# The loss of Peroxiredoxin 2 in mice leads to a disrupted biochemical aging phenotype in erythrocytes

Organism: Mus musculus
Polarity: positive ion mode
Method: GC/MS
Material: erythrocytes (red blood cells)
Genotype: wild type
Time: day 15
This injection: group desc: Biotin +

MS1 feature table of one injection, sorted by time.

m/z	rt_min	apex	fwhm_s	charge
131.2	10.74	1.2e5	2	-
148.1	10.74	1.2e5	2	-
114.9	10.74	1.2e5	2	-
191.1	10.74	1.2e5	2	-
114.1	10.74	1.0e5	1	-
201.3	10.74	1.0e5	1	-
229.1	10.74	9.8e4	2	-
117.1	10.74	8.8e4	1	-
202.3	10.74	8.6e4	1	-
84.2	10.74	8.2e4	1	-
127.2	10.74	8.1e4	1	-
85.3	10.74	7.8e4	2	-
143.2	10.74	7.1e4	1	-
219.3	10.74	7.0e4	1	-
103.1	10.74	6.6e4	2	-
142.2	10.74	6.6e4	1	-
133.2	10.74	1.4e5	1	-
71.7	10.74	1.1e5	2	-
86.0	10.74	9.5e4	2	-
96.1	10.74	7.0e4	2	-
283.2	10.75	7.0e4	2	-
282.2	10.77	7.5e4	1	-
206.4	10.77	1.0e5	3	-
132.9	10.77	7.8e4	3	-
96.0	10.77	7.7e4	1	-
281.2	10.78	1.4e5	2	-
74.2	10.78	8.0e4	4	-
221.2	10.78	6.4e4	2	-
152.3	10.79	8.3e4	1	1
55.1	10.79	6.6e4	2	-
56.2	10.80	6.5e4	2	-
55.3	10.80	6.4e4	3	-
148.0	10.81	8.2e4	1	-
206.3	10.82	8.9e4	2	-
193.2	10.83	1.0e5	2	-
205.9	10.86	7.3e4	2	-
133.1	10.86	6.4e4	3	-
74.8	10.87	1.1e5	1	-
131.7	10.89	7.3e4	2	-
205.1	10.89	6.7e4	3	-
72.5	10.90	8.6e4	3	-
148.0	10.93	7.8e4	2	-
146.3	10.94	8.2e4	2	-
193.1	10.94	6.7e4	2	-
299.4	10.95	7.6e4	1	-
191.3	10.96	6.7e4	2	-
72.5	10.97	1.6e5	1	-
149.1	10.97	1.3e5	1	1
209.0	10.97	8.3e4	8	-
96.1	10.98	1.1e5	1	-
204.2	10.99	9.4e4	1	-
77.0	11.00	7.4e4	2	-
191.3	11.02	6.4e4	2	-
148.6	11.02	7.6e4	2	-
146.8	11.02	2.2e5	1	-
206.3	11.02	1.0e5	1	-
208.5	11.04	7.9e4	2	-
191.0	11.04	6.4e4	4	-
76.6	11.06	7.8e4	4	-
133.1	11.06	7.4e4	2	-
96.0	11.08	6.3e4	2	-
68.9	11.09	6.7e4	1	-
209.2	11.09	9.4e4	3	-
299.1	11.10	6.4e4	1	-
146.2	11.11	6.9e4	1	-
135.1	11.11	7.0e4	1	1
77.1	11.14	1.1e5	3	-
208.2	11.15	1.9e5	3	-
96.0	11.16	9.4e4	1	-
72.1	11.16	7.2e4	4	-
191.0	11.19	8.5e4	2	-
148.0	11.21	6.6e4	3	-
209.2	11.22	1.1e5	3	-
96.0	11.23	7.6e4	1	-
193.2	11.27	8.4e4	1	-
86.3	11.32	8.4e4	2	-
149.1	11.35	6.5e4	3	-
86.1	11.35	9.6e4	1	-
115.9	11.36	1.6e5	2	-
133.1	11.36	1.4e5	2	-
299.2	11.36	9.8e4	2	-
98.0	11.36	6.5e4	2	-
69.1	11.36	2.5e5	1	-
311.8	11.36	1.4e5	2	-
67.2	11.36	1.3e5	1	-
201.1	11.36	1.1e5	1	-
95.1	11.36	1.1e5	1	-
71.1	11.36	1.1e5	2	-
96.9	11.36	9.6e4	2	-
83.2	11.36	9.2e4	1	-
105.0	11.36	8.8e4	2	1
143.1	11.36	8.0e4	2	-
59.1	11.36	7.9e4	1	-
54.3	11.36	7.3e4	2	-
85.1	11.36	7.2e4	1	-
116.3	11.36	3.2e5	2	-
57.1	11.36	2.1e5	1	-
145.4	11.36	1.8e5	2	-
56.1	11.36	1.2e5	1	-
269.2	11.36	1.0e5	2	1
